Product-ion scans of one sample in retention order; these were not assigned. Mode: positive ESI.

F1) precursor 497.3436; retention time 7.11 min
mass/charge,INTENSITY (%)
497.343,100.0
495.333,6.2
494.837,12.0
494.336,14.7
241.226,3.3
177.120,2.6
155.017,2.0
133.092,5.1
89.064,3.6
71.088,1.4

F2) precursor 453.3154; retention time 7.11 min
mass/charge,INTENSITY (%)
453.315,100.0
451.310,10.6
450.808,27.5
450.306,36.0
428.294,3.3
251.092,5.0
241.227,5.5
207.063,2.6
133.091,6.6
89.063,5.6

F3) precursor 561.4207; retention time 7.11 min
mass/charge,INTENSITY (%)
561.424,100.0
559.370,3.2
558.867,2.2
558.366,3.0
267.168,0.9
177.120,2.5
166.098,0.9
144.085,1.4
133.091,4.3
89.064,3.2

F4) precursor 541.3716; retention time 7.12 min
mass/charge,INTENSITY (%)
541.372,100.0
539.674,1.4
539.366,4.0
538.864,7.0
538.363,11.1
241.227,2.7
177.121,2.6
166.098,1.3
133.092,4.1
89.064,2.7

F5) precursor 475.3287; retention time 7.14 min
mass/charge,INTENSITY (%)
475.329,62.7
473.367,100.0
472.821,11.3
472.321,14.8
133.092,2.9
89.063,2.1

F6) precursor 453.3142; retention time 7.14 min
mass/charge,INTENSITY (%)
453.314,100.0
451.309,9.3
450.807,28.9
450.306,39.3
428.291,3.0
277.108,2.7
251.091,3.8
207.064,2.5
133.092,5.5
89.063,4.9

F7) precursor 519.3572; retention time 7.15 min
mass/charge,INTENSITY (%)
519.357,100.0
517.394,59.0
516.849,8.0
516.347,12.9
177.120,2.3
144.083,1.4
133.091,3.8
89.063,3.2

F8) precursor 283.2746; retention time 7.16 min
mass/charge,INTENSITY (%)
149.138,64.3
135.122,88.9
121.105,100.0
107.089,68.2
97.105,71.6
97.069,58.1
95.089,81.0
93.073,73.9
83.089,69.7
81.073,62.1

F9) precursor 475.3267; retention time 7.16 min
mass/charge,INTENSITY (%)
475.327,100.0
473.365,81.2
472.820,17.1
472.317,28.8
450.305,1.9
251.089,2.0
177.120,2.6
133.091,4.2
89.063,3.9
85.104,1.9

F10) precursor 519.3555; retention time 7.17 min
mass/charge,INTENSITY (%)
519.355,100.0
517.393,50.8
516.848,8.9
516.346,13.4
177.119,2.1
144.082,1.8
133.091,3.5
89.063,2.3

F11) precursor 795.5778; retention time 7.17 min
mass/charge,INTENSITY (%)
795.578,100.0
793.560,1.7
133.091,0.6

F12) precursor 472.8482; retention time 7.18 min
mass/charge,INTENSITY (%)
471.347,37.3
471.314,25.4
450.303,46.6
277.108,33.1
251.089,31.8
207.063,23.1
177.119,54.0
144.083,24.4
133.092,100.0
89.063,77.6

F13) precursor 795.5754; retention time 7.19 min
mass/charge,INTENSITY (%)
795.577,100.0
793.561,1.3
133.090,0.6

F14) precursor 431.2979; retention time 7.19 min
mass/charge,INTENSITY (%)
431.298,48.7
429.336,100.0
428.790,50.1
428.289,49.8
406.776,4.5
406.274,5.4
277.106,5.9
251.089,9.0
207.061,4.7
133.091,4.8

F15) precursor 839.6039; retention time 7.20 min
mass/charge,INTENSITY (%)
839.604,100.0
837.587,0.8
836.654,0.6
133.091,0.8

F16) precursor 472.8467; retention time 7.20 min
mass/charge,INTENSITY (%)
450.307,35.2
333.201,23.8
289.173,18.9
277.105,41.2
251.090,33.0
207.062,27.5
177.119,60.9
133.091,100.0
89.063,80.7
85.106,18.9

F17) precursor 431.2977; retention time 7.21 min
mass/charge,INTENSITY (%)
431.297,78.2
429.336,100.0
429.294,31.1
428.791,86.4
428.289,89.5
406.276,10.2
277.106,10.8
251.090,15.8
233.079,9.7
133.091,10.9

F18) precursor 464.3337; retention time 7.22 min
mass/charge,INTENSITY (%)
461.303,17.7
333.200,17.6
294.327,38.8
277.107,17.6
251.090,17.6
177.119,29.7
133.090,100.0
89.063,66.9
85.104,19.8
71.088,18.4

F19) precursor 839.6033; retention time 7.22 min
mass/charge,INTENSITY (%)
839.605,100.0
837.586,0.9
836.655,0.6
133.091,0.7

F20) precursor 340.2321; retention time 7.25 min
mass/charge,INTENSITY (%)
340.233,100.0
321.135,12.9
318.217,14.5
277.107,18.6
251.089,27.6
233.079,14.8
207.062,19.5
163.033,8.6
161.071,9.8
105.037,8.4

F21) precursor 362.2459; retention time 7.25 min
mass/charge,INTENSITY (%)
362.246,100.0
340.735,5.1
340.234,11.9
321.135,7.6
277.105,16.9
251.090,18.7
233.079,14.7
207.062,14.8
163.034,5.8
161.071,6.4

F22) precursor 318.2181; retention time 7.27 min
mass/charge,INTENSITY (%)
318.219,100.0
277.107,25.9
251.090,35.7
233.079,19.8
207.061,31.1
205.100,11.0
183.085,11.9
163.034,11.9
161.072,11.0
149.066,11.0

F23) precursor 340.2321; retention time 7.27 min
mass/charge,INTENSITY (%)
340.233,100.0
321.135,11.6
318.219,12.5
277.106,23.2
251.090,29.0
233.078,18.5
207.062,22.6
163.081,14.3
161.071,10.4
105.037,12.0

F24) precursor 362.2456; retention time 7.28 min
mass/charge,INTENSITY (%)
362.246,100.0
340.233,15.3
321.135,6.3
277.106,20.2
251.089,21.8
233.078,13.5
207.062,14.5
181.045,5.8
163.034,7.0
161.070,8.3

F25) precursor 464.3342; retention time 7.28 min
mass/charge,INTENSITY (%)
333.200,22.3
296.204,16.2
294.327,17.4
289.174,14.8
274.191,15.7
177.119,40.3
133.091,100.0
89.063,84.3
85.104,23.9
71.089,14.5

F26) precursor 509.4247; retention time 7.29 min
mass/charge,INTENSITY (%)
507.347,20.2
340.232,17.3
333.202,13.2
327.215,11.4
318.219,12.0
274.190,18.2
177.119,40.5
133.091,100.0
89.063,80.2
85.104,22.8

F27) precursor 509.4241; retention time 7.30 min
mass/charge,INTENSITY (%)
507.351,15.3
333.201,13.2
296.205,12.4
289.174,10.5
274.190,15.6
177.119,43.9
133.091,100.0
89.063,84.1
85.104,23.8
71.088,12.7

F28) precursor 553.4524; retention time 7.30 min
mass/charge,INTENSITY (%)
551.376,11.2
340.233,12.0
318.218,15.7
296.205,14.3
221.147,8.8
177.119,41.9
134.094,8.6
133.091,100.0
89.062,71.6
85.104,20.1

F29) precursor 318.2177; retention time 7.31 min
mass/charge,INTENSITY (%)
318.219,100.0
296.204,14.2
277.107,30.8
251.090,40.0
233.078,24.3
207.061,33.5
205.099,15.7
163.033,16.0
161.070,16.2
149.065,15.8

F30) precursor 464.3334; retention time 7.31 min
mass/charge,INTENSITY (%)
333.201,18.3
318.219,16.9
296.205,17.8
289.172,14.2
274.191,13.0
252.177,15.6
177.118,39.5
133.091,100.0
89.063,92.7
85.105,29.6

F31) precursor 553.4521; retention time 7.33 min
mass/charge,INTENSITY (%)
384.261,11.0
362.245,8.5
340.232,9.9
318.219,17.8
296.206,16.6
177.119,44.6
133.091,100.0
113.136,8.8
89.063,69.0
85.104,13.1

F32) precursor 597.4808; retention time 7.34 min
mass/charge,INTENSITY (%)
594.412,8.1
384.261,14.0
362.750,9.0
362.246,17.6
340.232,13.3
318.219,14.5
177.119,35.3
133.090,100.0
89.063,62.2
85.104,18.9

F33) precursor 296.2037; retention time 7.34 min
mass/charge,INTENSITY (%)
296.205,100.0
277.107,37.3
251.089,61.8
233.077,32.5
207.062,49.1
189.051,22.7
183.085,22.8
181.046,18.9
163.034,29.2
161.071,26.1

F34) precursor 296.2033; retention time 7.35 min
mass/charge,INTENSITY (%)
296.205,100.0
277.106,46.2
251.089,82.0
233.077,37.6
207.061,78.9
205.098,31.2
183.085,34.1
181.045,32.8
163.033,46.9
161.071,54.2

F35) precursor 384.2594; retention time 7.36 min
mass/charge,INTENSITY (%)
384.260,100.0
362.749,6.5
362.246,12.4
321.136,8.2
277.106,12.2
251.090,18.5
233.078,8.5
207.062,9.8
189.049,4.3
163.034,5.9

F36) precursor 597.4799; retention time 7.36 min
mass/charge,INTENSITY (%)
384.260,13.0
362.749,14.7
362.246,25.1
340.233,18.0
318.219,18.0
299.270,17.6
177.118,38.7
133.090,100.0
89.063,65.4
85.104,12.4

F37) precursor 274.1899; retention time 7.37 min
mass/charge,INTENSITY (%)
274.189,73.6
251.090,100.0
233.078,55.0
207.061,78.7
189.050,36.1
183.085,43.9
181.045,45.4
163.033,55.1
161.071,81.8
145.023,29.1

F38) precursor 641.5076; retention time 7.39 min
mass/charge,INTENSITY (%)
406.273,17.5
384.258,14.2
362.245,16.3
340.231,18.8
337.117,28.2
325.211,35.0
177.118,49.7
133.090,100.0
89.062,65.4
85.104,16.8

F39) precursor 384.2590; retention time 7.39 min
mass/charge,INTENSITY (%)
384.260,100.0
362.746,5.7
362.246,12.2
321.134,7.2
277.106,15.3
251.089,19.6
233.078,9.5
207.061,13.1
183.084,4.5
161.069,4.6

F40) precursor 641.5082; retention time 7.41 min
mass/charge,INTENSITY (%)
428.789,13.1
428.288,27.2
362.246,17.1
340.233,15.9
337.117,14.2
325.210,21.4
177.119,54.6
133.090,100.0
89.063,70.3
85.104,15.5

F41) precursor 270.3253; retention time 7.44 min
mass/charge,INTENSITY (%)
270.327,28.7
267.041,20.5
257.056,29.3
246.999,15.0
228.986,100.0
226.971,18.4
210.975,63.5
207.061,18.5
192.964,55.0
174.951,18.0

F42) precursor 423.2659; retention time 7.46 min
mass/charge,INTENSITY (%)
237.061,4.3
199.007,15.6
182.000,4.9
180.996,100.0
162.985,34.8
153.000,46.0
134.989,11.8
89.063,2.1

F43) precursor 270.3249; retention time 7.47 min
mass/charge,INTENSITY (%)
270.325,33.3
267.039,20.2
257.055,35.6
228.987,100.0
226.970,23.7
210.975,73.2
208.961,14.5
192.964,51.7
174.953,16.3
154.947,16.9

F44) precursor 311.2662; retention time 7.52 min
mass/charge,INTENSITY (%)
311.266,96.5
309.146,5.1
149.064,100.0
121.105,6.8
109.106,7.9
105.073,7.0
105.037,49.3
95.090,7.1

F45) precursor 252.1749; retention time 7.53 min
mass/charge,INTENSITY (%)
233.077,46.4
207.061,97.6
189.049,39.5
181.045,77.5
163.034,100.0
161.070,75.2
145.021,32.8
139.056,47.9
126.048,29.7
100.994,28.1

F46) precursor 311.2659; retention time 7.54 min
mass/charge,INTENSITY (%)
311.267,100.0
256.169,4.0
191.084,4.5
149.065,82.7
121.103,3.8
105.037,36.9

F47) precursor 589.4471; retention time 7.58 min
mass/charge,INTENSITY (%)
589.448,100.0
587.434,2.4
547.370,0.7
531.402,0.7
409.360,0.9

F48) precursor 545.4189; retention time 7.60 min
mass/charge,INTENSITY (%)
545.419,100.0
543.403,2.3
503.342,0.5
487.376,0.7

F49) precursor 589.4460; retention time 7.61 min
mass/charge,INTENSITY (%)
589.447,100.0
587.431,2.8
547.372,0.9
409.358,0.6

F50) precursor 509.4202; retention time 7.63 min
mass/charge,INTENSITY (%)
370.370,21.6
369.362,91.4
177.117,29.8
161.137,36.5
147.121,34.2
142.031,65.0
135.120,19.5
133.090,100.0
109.104,29.1
89.062,88.1

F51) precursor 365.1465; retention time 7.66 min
mass/charge,INTENSITY (%)
365.147,100.0
362.745,24.5
362.241,9.5
294.290,6.2
277.106,8.1
251.089,7.9
243.109,7.0
233.078,7.9
215.027,5.8
207.063,8.3

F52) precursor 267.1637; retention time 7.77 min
mass/charge,INTENSITY (%)
267.163,100.0
265.146,10.9
249.154,22.4
179.001,3.7

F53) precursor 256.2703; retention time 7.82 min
mass/charge,INTENSITY (%)
256.272,100.0
234.945,5.4
102.093,8.0
95.089,6.8
88.078,10.3

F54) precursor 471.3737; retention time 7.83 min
mass/charge,INTENSITY (%)
471.377,100.0
469.342,3.0
454.353,2.5
453.347,4.9
419.243,2.2
413.339,1.8
383.341,1.7
363.183,21.6
307.117,20.5
251.052,18.8

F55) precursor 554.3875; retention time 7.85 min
mass/charge,INTENSITY (%)
554.387,100.0
552.371,1.2
551.876,0.7
551.379,3.0
389.262,0.5
177.116,0.6
175.137,0.6
133.089,1.5
117.094,0.9
89.061,0.8

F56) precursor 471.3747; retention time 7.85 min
mass/charge,INTENSITY (%)
471.378,100.0
469.356,3.1
454.355,2.4
453.348,6.7
425.352,1.7
364.184,1.7
363.182,18.7
308.122,1.9
307.118,19.1
251.053,16.9

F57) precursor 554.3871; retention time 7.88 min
mass/charge,INTENSITY (%)
554.387,100.0
552.372,0.8
551.880,1.2
551.378,2.1
551.299,0.5
447.307,0.7
175.135,0.5
133.088,0.8
117.091,0.6

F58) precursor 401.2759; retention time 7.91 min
mass/charge,INTENSITY (%)
401.276,14.0
399.319,100.0
399.242,8.1
398.309,2.7
311.299,4.8
215.029,4.1
197.019,3.6
133.102,3.7

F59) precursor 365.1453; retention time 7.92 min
mass/charge,INTENSITY (%)
365.147,100.0
363.382,4.6
363.283,15.5
363.225,5.6
362.277,17.4
318.290,4.1
245.076,6.0
243.107,5.4
105.036,5.1
98.977,6.3

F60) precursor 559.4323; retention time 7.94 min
mass/charge,INTENSITY (%)
559.431,100.0
557.411,6.6
557.364,4.7
556.391,3.7
555.894,2.2
519.273,0.9
441.333,0.9
411.376,0.9
261.148,1.2
261.117,0.8

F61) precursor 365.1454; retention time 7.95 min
mass/charge,INTENSITY (%)
365.145,100.0
363.382,3.8
363.282,9.6
363.236,4.8
362.277,10.8
300.891,3.3
296.341,3.0
243.106,4.9
105.037,4.9
89.061,2.7

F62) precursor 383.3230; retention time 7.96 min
mass/charge,INTENSITY (%)
383.323,100.0

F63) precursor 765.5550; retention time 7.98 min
mass/charge,INTENSITY (%)
765.553,100.0
763.526,1.7
763.413,0.5
763.000,0.5
762.559,1.0
762.493,1.1
450.317,3.1
449.312,11.7
337.112,0.9

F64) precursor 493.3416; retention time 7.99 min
mass/charge,INTENSITY (%)
493.341,100.0
491.344,36.0
451.322,3.9
450.318,13.8
449.315,29.7
439.204,22.4
383.140,5.6
363.180,6.1
307.117,3.9
133.089,4.8

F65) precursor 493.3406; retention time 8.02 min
mass/charge,INTENSITY (%)
493.340,100.0
491.346,44.6
450.316,9.2
449.314,18.8
441.223,7.9
439.204,12.7
383.141,3.0
363.180,6.8
307.116,3.7
251.054,3.2

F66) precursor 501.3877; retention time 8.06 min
mass/charge,INTENSITY (%)
501.388,100.0
499.367,1.1
498.292,0.6

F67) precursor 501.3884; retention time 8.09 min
mass/charge,INTENSITY (%)
501.388,100.0
499.374,1.2
499.299,0.7
498.291,2.1
442.225,0.7
261.115,0.7

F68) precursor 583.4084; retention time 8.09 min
mass/charge,INTENSITY (%)
583.408,100.0
581.409,1.4
580.898,0.8
580.399,1.5
267.162,1.0
175.136,0.6
133.088,1.1
117.092,0.7
89.062,0.7

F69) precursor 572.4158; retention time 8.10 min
mass/charge,INTENSITY (%)
570.396,27.6
569.405,100.0
563.394,22.0
447.300,21.9
389.259,26.4
365.147,40.6
337.112,69.7
261.115,41.7
175.136,27.8
117.093,38.4

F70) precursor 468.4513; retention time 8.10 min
mass/charge,INTENSITY (%)
468.453,55.9
466.550,9.6
465.350,7.8
453.352,10.1
369.364,34.1
368.361,100.0
328.327,10.6
312.305,15.5
311.301,60.6
123.119,6.9

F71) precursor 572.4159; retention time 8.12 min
mass/charge,INTENSITY (%)
570.413,58.9
569.882,43.4
569.411,97.3
389.263,44.5
365.143,51.9
337.111,100.0
313.207,43.4
261.116,67.3
175.136,48.3
117.093,62.3

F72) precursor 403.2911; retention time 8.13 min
mass/charge,INTENSITY (%)
403.291,100.0
401.321,15.5
401.279,5.5
400.320,14.1
384.343,5.6
383.339,6.0
171.142,10.3

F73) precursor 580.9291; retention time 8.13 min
mass/charge,INTENSITY (%)
579.372,77.1
578.384,75.5
577.893,50.6
577.396,76.5
505.350,53.6
447.306,75.5
389.257,60.8
267.163,100.0
175.137,71.5
117.092,85.5

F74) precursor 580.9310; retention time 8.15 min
mass/charge,INTENSITY (%)
579.399,7.9
319.065,15.1
267.160,9.7
263.000,100.0
244.991,17.7
237.055,9.7
235.006,24.2
219.010,8.3
180.993,38.4
152.998,7.9

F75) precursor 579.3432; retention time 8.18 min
mass/charge,INTENSITY (%)
319.065,13.7
264.006,9.6
263.001,100.0
244.989,19.3
237.057,8.0
235.005,35.7
219.009,8.4
216.994,8.8
180.993,46.9
162.983,8.7

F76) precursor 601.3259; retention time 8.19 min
mass/charge,INTENSITY (%)
601.326,100.0
545.262,16.3
527.250,15.7
501.269,5.0
499.255,11.2
471.187,9.6
316.107,5.5
315.104,39.0
259.040,16.6
179.072,13.7

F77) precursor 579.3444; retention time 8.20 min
mass/charge,INTENSITY (%)
319.065,15.2
264.004,9.0
263.001,100.0
244.990,20.4
237.058,9.1
235.005,38.0
219.010,9.5
199.005,8.9
180.993,46.1
162.982,8.5

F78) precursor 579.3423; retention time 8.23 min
mass/charge,INTENSITY (%)
319.065,13.1
264.004,8.2
263.001,100.0
244.990,20.4
237.057,8.3
235.005,40.2
216.994,9.8
199.005,10.4
180.993,46.7
162.983,8.4

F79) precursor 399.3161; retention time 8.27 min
mass/charge,INTENSITY (%)
399.317,100.0
397.306,29.3
105.034,4.6

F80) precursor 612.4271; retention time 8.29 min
mass/charge,INTENSITY (%)
612.428,100.0
610.426,1.9
609.922,2.4
609.426,3.0
609.362,1.5
561.256,1.4
317.179,2.6
315.102,1.6
175.136,1.2
117.093,1.2

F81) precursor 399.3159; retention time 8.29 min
mass/charge,INTENSITY (%)
399.317,100.0
397.378,4.2
397.300,20.8
105.036,3.5

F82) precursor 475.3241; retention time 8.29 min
mass/charge,INTENSITY (%)
473.335,35.3
472.377,29.7
423.211,21.6
419.241,15.5
364.183,19.6
363.179,100.0
347.260,12.6
308.121,25.3
307.115,64.7
251.053,80.9

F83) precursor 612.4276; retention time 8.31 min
mass/charge,INTENSITY (%)
612.428,100.0
610.421,1.3
609.927,0.6
609.423,2.5
609.350,1.5
561.256,1.0
317.180,2.0
315.103,1.1
269.140,0.8
117.093,1.2

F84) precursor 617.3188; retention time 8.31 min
mass/charge,INTENSITY (%)
617.320,100.0
615.445,27.3
614.438,27.0
613.932,44.1
558.030,16.3
540.017,44.0
477.999,15.7
315.104,30.2
269.141,18.2
259.040,14.0

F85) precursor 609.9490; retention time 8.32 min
mass/charge,INTENSITY (%)
608.434,39.6
607.429,100.0
606.415,18.6
447.303,20.5
389.261,20.0
267.160,24.8
233.179,17.1
180.992,18.6
175.137,38.6
117.093,31.7

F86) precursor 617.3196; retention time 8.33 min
mass/charge,INTENSITY (%)
617.320,100.0
615.455,15.0
614.439,21.1
613.932,32.8
540.017,35.9
389.177,14.5
315.103,33.4
269.141,30.3
259.039,15.5
179.072,14.9

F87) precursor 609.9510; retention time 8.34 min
mass/charge,INTENSITY (%)
608.428,77.2
607.426,100.0
563.391,35.5
447.303,42.5
389.261,35.5
267.162,32.2
233.179,25.6
180.992,28.0
175.137,47.5
117.093,57.5

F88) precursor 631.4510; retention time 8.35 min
mass/charge,INTENSITY (%)
631.451,100.0
629.930,3.1
629.469,38.3
629.426,32.6
628.925,24.8
628.422,36.3
333.171,4.4
321.246,3.3
319.235,3.7
305.164,3.3

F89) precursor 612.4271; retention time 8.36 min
mass/charge,INTENSITY (%)
612.428,100.0
610.439,0.7
609.419,1.3
609.348,0.9
389.260,0.7
317.180,1.1
315.103,1.4
269.141,1.0
175.136,0.8
117.093,0.8

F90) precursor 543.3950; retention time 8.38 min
mass/charge,INTENSITY (%)
543.397,100.0
541.419,14.7
540.399,2.1
540.342,1.9
505.300,2.3
499.355,1.5
337.112,6.4
251.057,4.2
223.063,1.4
142.028,1.6

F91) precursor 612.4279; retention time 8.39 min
mass/charge,INTENSITY (%)
612.428,100.0
609.428,1.2
609.355,0.8
505.345,0.9
447.302,0.8
389.261,0.8
317.179,1.1
315.105,0.8
269.142,0.8
117.093,0.9

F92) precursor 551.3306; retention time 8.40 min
mass/charge,INTENSITY (%)
551.332,100.0
549.386,6.1
549.315,14.9
548.373,3.4
495.268,5.0
478.257,3.1
477.256,11.1
451.276,7.0
449.264,5.3
384.212,2.2

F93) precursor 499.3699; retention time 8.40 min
mass/charge,INTENSITY (%)
499.369,100.0
497.386,15.9
497.291,12.2
496.374,5.4
496.341,4.1
483.356,2.9
441.223,2.5
397.314,2.4
300.889,2.3
261.116,4.6

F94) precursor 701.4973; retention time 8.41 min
mass/charge,INTENSITY (%)
701.496,100.0
699.897,0.7
699.470,2.1
699.407,0.9
698.462,0.9
365.142,0.6
310.288,0.7
309.286,0.8

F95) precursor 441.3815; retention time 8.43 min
mass/charge,INTENSITY (%)
439.340,100.0
315.105,67.4
259.040,56.0
233.078,46.2
199.151,50.0
177.031,55.4
149.132,61.4
133.102,60.3
121.103,76.6
95.087,72.8

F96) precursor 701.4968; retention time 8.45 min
mass/charge,INTENSITY (%)
701.496,100.0
699.789,0.7
699.459,2.9
699.122,1.9
698.795,1.4
698.486,1.0
698.430,1.0
365.142,1.0
310.290,0.7
184.077,1.5

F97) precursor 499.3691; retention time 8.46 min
mass/charge,INTENSITY (%)
499.370,100.0
497.386,22.9
497.347,14.8
497.290,22.5
496.433,4.5
496.348,5.8
441.226,4.0
261.116,3.4
158.965,3.6
121.101,3.3

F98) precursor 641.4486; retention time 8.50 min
mass/charge,INTENSITY (%)
641.449,100.0
639.942,1.1
639.438,3.7
638.938,1.2
638.419,1.8
337.111,1.6
325.205,2.8
305.165,1.8
175.137,0.9
117.092,1.2

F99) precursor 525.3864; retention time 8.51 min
mass/charge,INTENSITY (%)
525.386,100.0
523.615,1.0
523.371,11.4
523.300,1.0
522.610,2.0
522.368,1.6
313.278,1.3
267.123,1.2
211.098,2.1
133.090,0.6

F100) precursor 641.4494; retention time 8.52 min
mass/charge,INTENSITY (%)
641.449,100.0
639.438,1.6
638.935,0.8
638.416,0.9
447.299,0.5
389.259,0.6
325.205,1.1
305.164,1.4
175.138,0.7
117.093,1.1

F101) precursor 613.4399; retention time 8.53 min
mass/charge,INTENSITY (%)
613.441,100.0
611.922,10.6
611.419,18.2
611.335,1.2
610.422,0.9
561.373,0.8
317.178,4.1
310.289,0.6

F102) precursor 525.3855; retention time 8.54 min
mass/charge,INTENSITY (%)
525.386,100.0
523.611,2.4
523.371,65.7
522.599,2.6
522.441,2.2
522.365,8.5
314.285,2.7
313.280,6.0
267.124,3.3
211.097,10.8

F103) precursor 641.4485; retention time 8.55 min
mass/charge,INTENSITY (%)
641.449,100.0
639.448,0.9
638.431,0.5
447.301,0.7
389.259,0.6
325.205,0.6
305.164,0.8
175.135,0.7
117.094,0.9

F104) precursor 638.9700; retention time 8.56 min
mass/charge,INTENSITY (%)
637.446,91.0
636.442,64.2
635.435,64.6
621.425,42.9
505.348,42.2
447.300,53.7
389.257,70.7
233.179,38.5
175.136,53.4
117.093,100.0

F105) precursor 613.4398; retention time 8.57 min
mass/charge,INTENSITY (%)
613.439,100.0
611.922,31.4
611.413,53.7
611.068,12.5
610.732,14.6
610.414,13.5
610.340,11.7
546.359,6.8
545.356,14.5
317.180,40.4

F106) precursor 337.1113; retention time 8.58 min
mass/charge,INTENSITY (%)
337.111,100.0
335.189,12.2

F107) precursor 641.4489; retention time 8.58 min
mass/charge,INTENSITY (%)
641.449,100.0
639.435,0.7
621.431,0.7
563.383,0.5
447.303,0.6
325.206,0.5
305.164,0.6
175.136,0.8
117.092,0.9

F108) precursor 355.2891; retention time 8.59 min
mass/charge,INTENSITY (%)
355.289,100.0
353.280,4.6

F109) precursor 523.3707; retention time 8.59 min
mass/charge,INTENSITY (%)
523.371,100.0
521.456,1.9
521.354,54.0
520.368,3.9
520.279,2.1
350.387,3.2
313.284,5.5
267.130,3.2
211.097,7.3
209.082,4.1

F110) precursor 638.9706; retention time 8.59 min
mass/charge,INTENSITY (%)
637.439,100.0
636.430,62.4
635.426,92.3
505.346,43.6
447.298,40.9
389.259,55.4
337.110,37.4
325.205,43.8
175.136,63.3
117.093,68.4

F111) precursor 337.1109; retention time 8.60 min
mass/charge,INTENSITY (%)
337.111,100.0
335.187,12.4
149.060,1.7

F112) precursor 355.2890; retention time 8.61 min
mass/charge,INTENSITY (%)
355.289,100.0
353.207,3.5

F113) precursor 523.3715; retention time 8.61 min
mass/charge,INTENSITY (%)
523.371,100.0
521.355,34.9
521.265,1.5
520.379,3.4
520.266,1.4
209.077,1.5

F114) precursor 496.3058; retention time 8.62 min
mass/charge,INTENSITY (%)
496.304,100.0
494.574,5.1
494.449,4.5
494.362,6.5
493.351,13.6
441.220,5.6
353.269,5.6
313.282,4.2
261.116,6.5
158.970,9.0

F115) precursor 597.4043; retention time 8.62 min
mass/charge,INTENSITY (%)
597.402,100.0
595.873,2.6
595.429,9.1
594.442,4.4
594.403,6.4
574.905,4.9
574.392,5.2
337.109,3.3
298.284,2.2
261.137,15.6

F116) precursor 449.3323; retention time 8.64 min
mass/charge,INTENSITY (%)
449.332,100.0
447.345,9.8
447.309,16.4
447.259,5.0
446.367,3.8
446.317,6.9

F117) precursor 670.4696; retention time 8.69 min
mass/charge,INTENSITY (%)
670.468,100.0
668.960,2.1
668.522,5.5
668.466,3.3
668.410,2.4
667.525,10.7
667.464,6.3
667.403,4.6
640.936,2.2
117.092,2.2

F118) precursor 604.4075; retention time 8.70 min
mass/charge,INTENSITY (%)
604.410,100.0
602.904,2.9
602.433,11.7
601.434,21.7
428.243,3.7
366.145,5.6
365.143,27.4
337.108,3.4
261.114,6.4
101.061,3.7

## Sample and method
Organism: Homo sapiens
MS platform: impact
Sample: extract: methanol-water (1:1); clinical group: healthy; method: C18 reverse phase, positive ESI, Bruker Maxis Impact; material: feces
Title: SEED Grants - - Fecal
